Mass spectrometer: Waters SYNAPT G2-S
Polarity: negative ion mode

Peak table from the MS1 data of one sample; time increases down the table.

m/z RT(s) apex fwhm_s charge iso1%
588.898 14 4.5e2 24 - -
300.040 51 2.0e3 17 - -
111.020 51 1.9e3 17 - -
189.981 51 1.2e3 21 - -
243.957 51 8.8e2 54 - -
225.051 51 8.7e2 24 - -
213.006 55 1.4e3 17 - -
131.083 55 1.2e3 37 - -
311.038 55 1.2e3 41 - -
446.957 55 8.2e2 25 - -
326.944 55 6.6e2 20 - -
207.015 60 1.4e3 20 - -
138.020 60 1.3e3 12 - -
219.992 60 1.3e3 29 - -
184.986 60 9.5e2 20 - -
168.889 60 8.4e2 20 - -
217.977 63 1.9e3 12 - -
332.950 63 1.7e3 20 - -
663.132 63 1.3e3 16 - -
128.071 63 1.2e3 32 - -
230.066 63 1.1e3 29 - -
512.067 63 9.5e2 20 - -
151.887 63 6.7e2 29 - -
363.879 63 5.9e2 25 - -
308.080 67 1.9e3 12 - -
199.941 67 1.6e3 29 - -
295.103 67 1.4e3 16 - -
218.067 67 1.1e3 20 - -
100.040 67 1.1e3 29 - -
294.062 67 1.1e3 17 - -
194.991 67 8.5e2 24 - -
497.115 67 8.4e2 24 - -
240.017 67 6.4e2 24 - -
323.096 72 1.3e3 20 - -
234.008 72 1.2e3 29 - -
357.043 72 1.2e3 20 - -
270.951 72 7.4e2 29 - -
241.001 72 6.5e2 17 - -
130.087 75 1.8e3 17 - -
367.033 75 1.4e3 37 - -
184.062 75 1.4e3 50 - -
135.045 75 1.3e3 22 - -
100.077 80 1.4e3 34 - -
200.953 80 1.1e3 17 - -
363.091 80 8.2e2 32 - -
203.057 80 6.9e2 20 - -
202.966 83 1.5e3 24 - -
171.030 83 1.1e3 20 - -
278.034 83 8.0e2 25 - -
140.035 83 5.3e2 20 - -
232.083 88 1.9e3 29 - -
418.989 88 1.4e3 20 - -
301.999 88 1.4e3 24 - -
387.094 88 6.0e2 24 - -
247.081 88 5.4e2 37 - -
273.062 92 1.3e3 24 - -
179.057 95 9.5e2 20 - -
266.034 100 1.8e3 29 - -
340.068 100 1.7e3 33 - -
178.052 100 1.5e3 25 - -
353.109 100 1.4e3 20 - -
166.051 100 1.4e3 17 - -
260.873 100 8.3e2 32 - -
187.062 104 2.0e3 17 - -
232.028 109 1.6e3 29 - -
244.083 109 1.4e3 37 - -
195.031 112 1.8e3 26 - -
443.119 112 1.8e3 25 - -
349.113 112 1.6e3 21 - -
150.056 112 1.4e3 24 - -
413.038 112 1.3e3 13 - -
164.037 112 9.6e2 25 - -
116.072 112 8.4e2 29 - -
209.030 121 1.4e3 16 - -
309.011 124 1.9e3 46 - -
429.104 124 1.8e3 26 - -
475.109 124 1.4e3 29 - -
423.022 124 1.3e3 26 - -
431.155 124 1.2e3 33 - -
336.112 129 2.0e3 33 - -
288.091 129 1.4e3 22 - -
254.013 129 1.3e3 41 - -
274.987 133 1.8e3 96 - -
327.107 138 1.6e3 43 - -
511.054 142 1.8e3 24 - -
397.113 142 1.2e3 46 - -
129.019 146 9.5e2 29 - -
269.012 150 1.8e3 25 - -
445.208 150 1.4e3 49 - -
443.191 150 1.3e3 54 - -
260.150 150 8.5e2 45 - -
325.092 154 1.8e3 21 - -
330.100 159 1.1e3 29 - -
343.140 159 9.6e2 37 - -
285.133 162 1.6e3 46 - -
441.176 162 1.4e3 70 - -
285.041 162 1.4e3 46 - -
447.186 162 8.8e2 37 - -
377.180 167 1.7e3 33 - -
402.995 167 7.1e2 36 - -
